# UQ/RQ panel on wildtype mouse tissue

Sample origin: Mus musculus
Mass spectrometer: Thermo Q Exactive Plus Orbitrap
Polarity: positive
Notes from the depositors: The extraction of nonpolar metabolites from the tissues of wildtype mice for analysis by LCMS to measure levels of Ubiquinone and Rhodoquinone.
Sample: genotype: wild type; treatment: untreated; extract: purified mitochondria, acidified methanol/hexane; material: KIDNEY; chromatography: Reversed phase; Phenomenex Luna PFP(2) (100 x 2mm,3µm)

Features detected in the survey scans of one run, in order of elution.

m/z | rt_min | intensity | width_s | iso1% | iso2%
634.538 | 3.93 | 9.8e4 | 3 | - | -
830.569 | 3.93 | 8.9e4 | 7 | 50 | -
655.569 | 3.93 | 7.4e4 | 12 | 37 | -
822.611 | 3.93 | 7.0e4 | 4 | - | -
723.522 | 3.93 | 6.3e4 | 8 | - | -
704.523 | 3.93 | 4.1e4 | 10 | - | -
798.556 | 3.94 | 1.3e5 | 3 | 48 | -
890.585 | 3.94 | 1.3e5 | 206 | 36 | -
606.552 | 3.94 | 6.6e4 | 197 | - | -
866.543 | 3.94 | 5.4e4 | 7 | 64 | 61
693.456 | 3.94 | 4.8e4 | 7 | - | -
795.574 | 3.94 | 4.8e4 | 7 | - | -
651.535 | 3.95 | 1.7e5 | 27 | 53 | -
846.613 | 3.95 | 6.1e4 | 12 | - | -
927.511 | 3.95 | 5.1e4 | 8 | - | -
613.519 | 3.95 | 3.9e4 | 13 | - | -
790.565 | 3.96 | 1.6e5 | 184 | 61 | -
861.549 | 3.96 | 7.2e4 | 8 | - | -
864.554 | 3.96 | 6.3e4 | 24 | - | -
702.411 | 3.96 | 4.4e4 | 18 | - | -
796.592 | 3.97 | 1.4e5 | 13 | 49 | -
801.676 | 3.97 | 1.1e5 | 14 | 53 | 17
653.550 | 3.97 | 7.0e4 | 208 | - | -
818.602 | 3.97 | 6.8e4 | 20 | 56 | 109
825.609 | 3.97 | 6.8e4 | 4 | - | -
881.507 | 3.97 | 6.7e4 | 142 | - | -
851.576 | 3.97 | 5.0e4 | 8 | - | -
903.583 | 3.97 | 4.8e4 | 20 | - | -
713.501 | 3.97 | 4.8e4 | 12 | - | -
679.471 | 3.97 | 3.9e4 | 7 | - | -
621.494 | 3.98 | 1.4e5 | 8 | 51 | -
786.297 | 3.98 | 5.7e4 | 13 | - | -
733.562 | 3.98 | 4.6e4 | 12 | - | -
748.587 | 3.98 | 4.1e4 | 5 | - | -
907.508 | 3.99 | 8.6e4 | 15 | 64 | -
622.491 | 3.99 | 6.6e4 | 5 | - | -
862.646 | 4.00 | 1.3e5 | 9 | 49 | 36
712.491 | 4.00 | 8.9e4 | 12 | - | -
682.643 | 4.00 | 8.4e4 | 4 | 43 | -
858.528 | 4.00 | 6.5e4 | 5 | - | -
872.718 | 4.01 | 1.8e5 | 10 | 55 | -
773.593 | 4.01 | 1.2e5 | 15 | - | -
688.509 | 4.01 | 1.2e5 | 20 | - | -
744.570 | 4.01 | 1.2e5 | 19 | 52 | -
736.586 | 4.01 | 5.6e4 | 13 | - | -
786.902 | 4.01 | 4.9e4 | 16 | - | -
848.625 | 4.02 | 1.6e5 | 15 | 51 | -
798.610 | 4.02 | 1.3e5 | 7 | - | -
701.410 | 4.02 | 9.6e4 | 18 | - | -
703.552 | 4.02 | 6.1e4 | 18 | - | -
733.570 | 4.02 | 4.4e4 | 12 | - | -
817.698 | 4.02 | 4.4e4 | 8 | - | -
877.548 | 4.02 | 4.2e4 | 12 | - | -
786.843 | 4.02 | 4.1e4 | 13 | - | -
838.632 | 4.03 | 1.5e5 | 5 | 46 | -
720.489 | 4.03 | 1.3e5 | 8 | 66 | -
744.561 | 4.03 | 1.2e5 | 7 | - | -
767.541 | 4.03 | 7.9e4 | 26 | - | -
928.586 | 4.03 | 3.9e4 | 8 | - | -
852.552 | 4.05 | 6.2e4 | 4 | - | -
840.641 | 4.05 | 6.1e4 | 8 | 46 | -
709.500 | 4.05 | 5.6e4 | 15 | - | -
742.540 | 4.05 | 5.5e4 | 7 | - | -
645.379 | 4.06 | 1.2e5 | 10 | - | -
665.458 | 4.06 | 8.8e4 | 27 | 30 | -
850.613 | 4.06 | 4.3e4 | 3 | - | -
620.436 | 4.07 | 1.2e5 | 33 | - | -
716.548 | 4.07 | 1.1e5 | 31 | - | -
773.604 | 4.07 | 7.5e4 | 7 | - | -
751.521 | 4.07 | 6.4e4 | 8 | - | -
686.428 | 4.07 | 5.1e4 | 8 | - | -
859.174 | 4.07 | 4.9e4 | 2 | - | -
745.594 | 4.07 | 4.5e4 | 6 | - | -
722.504 | 4.08 | 1.9e5 | 13 | 48 | -
647.508 | 4.08 | 1.6e5 | 6 | - | -
649.125 | 4.08 | 1.5e5 | 2 | 61 | 52
678.476 | 4.08 | 1.3e5 | 28 | 49 | -
796.625 | 4.08 | 1.3e5 | 2 | 62 | -
675.672 | 4.08 | 1.2e5 | 2 | - | -
656.224 | 4.08 | 8.6e4 | 4 | 51 | -
794.205 | 4.08 | 7.0e4 | 3 | - | -
923.772 | 4.08 | 6.6e4 | 11 | - | -
730.581 | 4.08 | 6.4e4 | 12 | - | -
897.749 | 4.08 | 5.8e4 | 6 | 71 | 71
860.649 | 4.08 | 5.3e4 | 7 | - | -
697.497 | 4.08 | 5.3e4 | 7 | - | -
788.220 | 4.08 | 4.4e4 | 6 | - | -
908.542 | 4.08 | 4.0e4 | 10 | - | -
896.722 | 4.08 | 3.9e4 | 11 | - | -
634.450 | 4.09 | 1.3e5 | 29 | - | -
750.508 | 4.09 | 1.2e5 | 11 | - | -
708.493 | 4.09 | 1.1e5 | 25 | - | -
614.156 | 4.09 | 5.2e4 | 2 | - | -
646.380 | 4.09 | 4.9e4 | 11 | - | -
648.499 | 4.10 | 1.0e5 | 7 | - | -
644.499 | 4.10 | 9.6e4 | 12 | - | -
600.473 | 4.10 | 7.6e4 | 23 | - | -
696.502 | 4.10 | 7.3e4 | 13 | - | -
752.512 | 4.10 | 6.0e4 | 4 | - | -
839.639 | 4.10 | 4.0e4 | 3 | - | -
658.512 | 4.11 | 9.2e4 | 22 | - | -
842.490 | 4.11 | 4.5e4 | 10 | - | -
818.608 | 4.11 | 4.3e4 | 8 | - | -
968.704 | 4.12 | 1.5e5 | 4 | 59 | -
960.703 | 4.12 | 1.3e5 | 3 | 57 | -
648.391 | 4.12 | 7.0e4 | 4 | - | -
942.696 | 4.12 | 4.8e4 | 5 | - | -
783.178 | 4.12 | 4.6e4 | 4 | - | -
644.601 | 4.12 | 4.3e4 | 2 | - | -
818.445 | 4.12 | 4.1e4 | 8 | - | -
897.759 | 4.13 | 6.2e4 | 10 | - | -
671.483 | 4.13 | 5.5e4 | 12 | - | -
921.759 | 4.13 | 4.3e4 | 8 | - | -
980.729 | 4.14 | 8.3e4 | 4 | - | -
614.489 | 4.14 | 7.4e4 | 28 | - | -
730.557 | 4.14 | 6.7e4 | 9 | - | -
982.702 | 4.14 | 5.0e4 | 7 | - | -
840.664 | 4.14 | 4.2e4 | 4 | - | -
672.523 | 4.15 | 1.8e5 | 13 | - | -
851.601 | 4.15 | 1.6e5 | 3 | 63 | -
838.653 | 4.15 | 5.2e4 | 10 | - | -
718.212 | 4.16 | 5.6e4 | 3 | 66 | 45
674.504 | 4.16 | 5.2e4 | 7 | - | -
610.503 | 4.16 | 4.3e4 | 9 | 37 | -
608.488 | 4.16 | 4.0e4 | 6 | - | -
628.497 | 4.17 | 1.2e5 | 23 | - | -
686.552 | 4.17 | 8.0e4 | 10 | - | -
679.473 | 4.17 | 4.7e4 | 9 | - | -
707.026 | 4.17 | 4.2e4 | 11 | - | -
944.709 | 4.18 | 1.9e5 | 4 | 56 | -
810.486 | 4.18 | 1.6e5 | 4 | 68 | -
966.690 | 4.18 | 1.5e5 | 4 | 63 | -
693.463 | 4.18 | 7.8e4 | 7 | - | -
926.676 | 4.18 | 4.5e4 | 4 | - | -
953.724 | 4.18 | 4.2e4 | 4 | - | -
927.713 | 4.18 | 3.9e4 | 3 | 69 | -
642.521 | 4.19 | 1.0e5 | 15 | - | -
780.565 | 4.19 | 6.9e4 | 6 | - | -
749.516 | 4.19 | 4.4e4 | 6 | - | -
701.414 | 4.19 | 3.8e4 | 4 | - | -
868.235 | 4.20 | 9.7e4 | 3 | 73 | -
744.587 | 4.20 | 8.0e4 | 11 | - | -
933.197 | 4.20 | 7.6e4 | 4 | 81 | 77
979.609 | 4.20 | 7.6e4 | 2 | - | -
686.442 | 4.20 | 5.9e4 | 7 | - | -
660.493 | 4.20 | 5.5e4 | 14 | - | -
884.654 | 4.20 | 3.9e4 | 6 | - | -
906.569 | 4.21 | 9.6e4 | 2 | - | -
714.528 | 4.21 | 6.8e4 | 7 | - | -
996.695 | 4.21 | 6.5e4 | 4 | - | -
612.517 | 4.21 | 6.2e4 | 17 | - | -
671.494 | 4.21 | 5.6e4 | 4 | - | -
677.476 | 4.22 | 8.9e4 | 3 | - | -
689.522 | 4.22 | 7.3e4 | 16 | - | -
631.479 | 4.22 | 6.4e4 | 7 | - | -
826.663 | 4.22 | 5.0e4 | 7 | - | -
604.453 | 4.22 | 4.1e4 | 11 | - | -
818.593 | 4.22 | 4.0e4 | 4 | - | -
661.506 | 4.23 | 1.4e5 | 6 | - | -
935.584 | 4.23 | 1.2e5 | 6 | 39 | -
730.245 | 4.23 | 1.2e5 | 2 | - | -
617.469 | 4.23 | 1.1e5 | 14 | - | -
651.148 | 4.23 | 1.1e5 | 2 | - | -
857.196 | 4.23 | 9.4e4 | 3 | 73 | -
793.584 | 4.23 | 7.0e4 | 12 | 52 | -
619.445 | 4.23 | 6.7e4 | 12 | - | -
621.434 | 4.23 | 6.3e4 | 10 | 41 | -
653.141 | 4.23 | 6.2e4 | 2 | - | -
822.608 | 4.23 | 5.6e4 | 7 | 63 | -
817.431 | 4.23 | 5.3e4 | 6 | - | -
686.190 | 4.23 | 4.8e4 | 2 | - | -
728.580 | 4.23 | 4.7e4 | 5 | - | -
736.044 | 4.23 | 4.3e4 | 9 | 98 | -
828.607 | 4.23 | 4.3e4 | 4 | - | -
678.002 | 4.23 | 4.2e4 | 15 | - | -
697.514 | 4.23 | 4.0e4 | 8 | - | -
950.608 | 4.23 | 3.9e4 | 3 | - | -
727.144 | 4.23 | 3.9e4 | 3 | - | -
634.965 | 4.23 | 3.8e4 | 8 | - | -
607.388 | 4.24 | 1.5e5 | 3 | - | -
706.519 | 4.24 | 9.7e4 | 10 | - | -
648.466 | 4.24 | 8.3e4 | 4 | - | -
771.583 | 4.24 | 7.9e4 | 3 | - | -
951.639 | 4.24 | 7.9e4 | 11 | - | -
691.524 | 4.24 | 7.7e4 | 9 | - | -
629.496 | 4.24 | 6.7e4 | 5 | - | -
852.605 | 4.24 | 6.2e4 | 7 | - | -
733.556 | 4.24 | 6.2e4 | 7 | - | -
754.614 | 4.24 | 4.5e4 | 5 | - | -
765.062 | 4.24 | 4.5e4 | 10 | - | -
898.738 | 4.24 | 3.8e4 | 13 | - | -
632.489 | 4.25 | 1.1e5 | 14 | - | -
794.609 | 4.25 | 9.8e4 | 5 | - | -
674.519 | 4.25 | 7.8e4 | 8 | - | -
686.426 | 4.25 | 7.5e4 | 14 | - | -
813.636 | 4.25 | 6.6e4 | 3 | - | -
859.643 | 4.25 | 5.3e4 | 3 | - | -
727.548 | 4.25 | 4.9e4 | 5 | - | -
802.593 | 4.25 | 4.7e4 | 6 | - | -
984.728 | 4.25 | 4.2e4 | 9 | - | -
